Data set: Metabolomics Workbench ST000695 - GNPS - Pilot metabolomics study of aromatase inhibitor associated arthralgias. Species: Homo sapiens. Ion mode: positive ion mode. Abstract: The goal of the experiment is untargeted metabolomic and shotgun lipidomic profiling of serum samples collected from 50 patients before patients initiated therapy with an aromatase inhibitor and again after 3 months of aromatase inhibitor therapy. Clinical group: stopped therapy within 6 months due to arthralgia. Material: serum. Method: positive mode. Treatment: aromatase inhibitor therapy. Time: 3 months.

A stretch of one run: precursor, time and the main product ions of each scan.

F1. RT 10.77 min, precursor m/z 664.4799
STRONG (above 25% of base peak) | 369.3502
MEDIUM (5-25%) | 647.5669	647.5389	629.5444
WEAK (below 5%) | 259.2429	243.2066	647.4299	175.1506	608.4067	287.2665	124.9716	233.2246

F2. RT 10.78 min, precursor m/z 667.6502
STRONG (above 25% of base peak) | 370.3538	369.3503
WEAK (below 5%) | 161.1318	147.1163	243.2097

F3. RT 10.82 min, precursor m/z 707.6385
STRONG (above 25% of base peak) | 707.6445	59.0629
MEDIUM (5-25%) | 369.3554
WEAK (below 5%) | 233.2273	195.0323	259.2431	175.1524

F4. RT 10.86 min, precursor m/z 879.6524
STRONG (above 25% of base peak) | 606.5519	578.5206	580.5350	605.5485	577.5173	579.5321
WEAK (below 5%) | 862.7910	876.9874	552.5040	608.5665	265.2519	551.5015

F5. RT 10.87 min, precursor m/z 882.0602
STRONG (above 25% of base peak) | 580.5316	607.5565	608.5605	579.5251	581.5397	582.5422	578.5211	606.5520
MEDIUM (5-25%) | 552.5052	577.5153	605.5500	551.5011
WEAK (below 5%) | 864.7974	878.9792

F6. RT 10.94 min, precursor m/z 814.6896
STRONG (above 25% of base peak) | 814.6832
MEDIUM (5-25%) | 184.0730
WEAK (below 5%) | 796.6773	185.0740	369.3491	756.5369	755.4891

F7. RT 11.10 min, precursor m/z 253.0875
STRONG (above 25% of base peak) | 195.0363	116.9682	59.0634
MEDIUM (5-25%) | 253.0910	134.9791
WEAK (below 5%) | 114.9531	152.9899	88.9373

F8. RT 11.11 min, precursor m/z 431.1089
STRONG (above 25% of base peak) | 237.0838	195.0365
MEDIUM (5-25%) | 116.9678	431.1075
WEAK (below 5%) | 134.9789

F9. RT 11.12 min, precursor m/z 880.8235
STRONG (above 25% of base peak) | 880.8271	579.5348	607.5603
MEDIUM (5-25%) | 551.5084
WEAK (below 5%) | 578.5201	606.5459	635.6044	581.5398	580.5352	621.5871	523.4695	593.5436	267.2642

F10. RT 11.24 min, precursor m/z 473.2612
STRONG (above 25% of base peak) | 195.0338	237.0825	473.2637
MEDIUM (5-25%) | 116.9685	279.0919	59.0614	134.9789
WEAK (below 5%) | 412.9525	195.1182	59.0675

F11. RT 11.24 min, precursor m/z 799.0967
STRONG (above 25% of base peak) | 411.0460	217.0178	605.0657
MEDIUM (5-25%) | 799.0942	605.0899
WEAK (below 5%) | 587.0587	524.4639	393.0398

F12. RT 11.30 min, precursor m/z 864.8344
STRONG (above 25% of base peak) | 591.5670	565.5518
MEDIUM (5-25%) | 563.5378	577.5150	847.8062	806.5667	579.5386	593.5870
WEAK (below 5%) | 782.5665	549.4832	564.5145	847.8465	577.5484	782.5436	619.5945	579.5127

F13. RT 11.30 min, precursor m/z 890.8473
STRONG (above 25% of base peak) | 890.8426	591.5662	617.5869	593.5839
MEDIUM (5-25%) | 589.5513	619.5953	603.5350	873.8222	645.6086	575.4996	577.5098	873.8485	605.5430
WEAK (below 5%) | 563.5450	589.5181	873.7918	237.0852	808.5869	593.7163	625.5112	563.5241

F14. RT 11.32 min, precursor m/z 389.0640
STRONG (above 25% of base peak) | 195.0358	116.9683
MEDIUM (5-25%) | 371.0539	389.0638
WEAK (below 5%) | 134.9788

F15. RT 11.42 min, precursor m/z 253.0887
STRONG (above 25% of base peak) | 195.0360	116.9683	59.0633
MEDIUM (5-25%) | 253.0884
WEAK (below 5%) | 134.9790	88.9373	152.9889

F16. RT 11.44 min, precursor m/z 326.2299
STRONG (above 25% of base peak) | 309.2281	251.1988	308.2303
MEDIUM (5-25%) | 59.0525	273.1825	233.1903	291.2313	76.0415	266.0515	93.0711	175.1322	59.0644	273.2484	265.9974	266.1493	240.1563	117.0963	196.1372	183.1085	309.1621	308.1438	308.1809
WEAK (below 5%) | 107.9682	81.0745	223.9717	100.1149	149.1405	291.2036	123.1153	263.1142	55.0670	195.0319	189.1348	179.9937	159.1126	147.1072

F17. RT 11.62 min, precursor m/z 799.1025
STRONG (above 25% of base peak) | 411.0458	217.0174	605.0710
MEDIUM (5-25%) | 799.1007	587.0650
WEAK (below 5%) | 393.0325

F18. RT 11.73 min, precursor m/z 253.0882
STRONG (above 25% of base peak) | 195.0361	116.9684	59.0633
MEDIUM (5-25%) | 253.0893	134.9783
WEAK (below 5%) | 152.9894	88.9375

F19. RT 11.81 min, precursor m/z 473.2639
STRONG (above 25% of base peak) | 237.0834	195.0360	473.2611
MEDIUM (5-25%) | 279.0936	116.9680	59.0626
WEAK (below 5%) | 388.2118	134.9786	412.9646

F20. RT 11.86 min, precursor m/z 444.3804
STRONG (above 25% of base peak) | 444.3805	59.0638	315.1821	250.1769	427.3785	427.3036
MEDIUM (5-25%) | 217.0173	185.1145	195.0371	384.2152	427.2822	315.2486
WEAK (below 5%) | 427.3415	133.0853	209.1158	384.1834	362.1868	121.0639	409.3331

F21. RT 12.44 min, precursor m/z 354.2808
STRONG (above 25% of base peak) | 354.2826	337.2202	103.0755
MEDIUM (5-25%) | 175.1332	59.0518	117.0901	273.2552	87.0445	336.1756	319.2589	312.9784	233.9861	232.9779	309.2290	195.0349
WEAK (below 5%) | 116.9707	268.9941	210.8630	89.0607	337.3044	336.2451	148.8851	294.2050	279.1591	147.1158

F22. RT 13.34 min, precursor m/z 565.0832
STRONG (above 25% of base peak) | 371.0534	195.0355
MEDIUM (5-25%) | 329.0069	565.0822
WEAK (below 5%) | 310.9984	353.0435	116.9672	268.9465

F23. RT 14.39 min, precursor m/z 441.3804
STRONG (above 25% of base peak) | 59.0640	383.3046	336.9870	195.0353	383.3191	381.0053	378.1852	381.0234	239.0017	364.1976
MEDIUM (5-25%) | 259.0644	254.9714	153.0005

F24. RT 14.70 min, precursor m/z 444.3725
STRONG (above 25% of base peak) | 444.3752	427.3055	250.1777	59.0630
MEDIUM (5-25%) | 427.3825	315.1799	347.3101	195.0320	217.0102	217.0196
WEAK (below 5%) | 121.0662	185.1154	351.0827	315.1887

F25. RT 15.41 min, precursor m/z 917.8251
STRONG (above 25% of base peak) | 917.8265
MEDIUM (5-25%) | 832.5877	59.0633
WEAK (below 5%) | 773.5052

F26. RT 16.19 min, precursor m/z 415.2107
STRONG (above 25% of base peak) | 415.2109
MEDIUM (5-25%) | 119.0857	217.0147
WEAK (below 5%) | 195.0317	357.1445	221.0847	303.0898	232.9839	355.0119	59.0647	355.1123	116.9670	313.1986

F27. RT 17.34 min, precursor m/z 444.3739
STRONG (above 25% of base peak) | 427.3012	59.0629	250.1789	427.3695	347.3170
MEDIUM (5-25%) | 315.1808	427.3189	427.3939	185.1175	217.0267

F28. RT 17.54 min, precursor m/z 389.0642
STRONG (above 25% of base peak) | 195.0358	116.9680
MEDIUM (5-25%) | 371.0542	389.0628
WEAK (below 5%) | 134.9783	152.9891

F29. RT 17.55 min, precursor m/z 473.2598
STRONG (above 25% of base peak) | 237.0814	195.0365
MEDIUM (5-25%) | 279.0920	116.9689	59.0647	326.9340	388.2090
WEAK (below 5%) | 413.0030	410.9005

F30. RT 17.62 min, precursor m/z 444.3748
STRONG (above 25% of base peak) | 444.3796	59.0643
MEDIUM (5-25%) | 427.3093	315.1793	250.1794	427.3678
WEAK (below 5%) | 195.0339	185.1153	165.0923

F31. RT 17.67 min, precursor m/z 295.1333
STRONG (above 25% of base peak) | 237.0830	195.0359	116.9684
MEDIUM (5-25%) | 134.9790

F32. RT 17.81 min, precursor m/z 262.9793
STRONG (above 25% of base peak) | 262.9808	101.0091	104.9930	143.0552	203.0760	203.1133	143.0192	161.0664	82.9992
MEDIUM (5-25%) | 195.0357	119.0177	161.0301	116.9677	101.9503	244.9316	220.9685
WEAK (below 5%) | 221.0874	180.9793	98.9738	179.0335	221.1311	205.0098	205.0542	179.0451	163.0034	142.9772	111.0024	246.1049
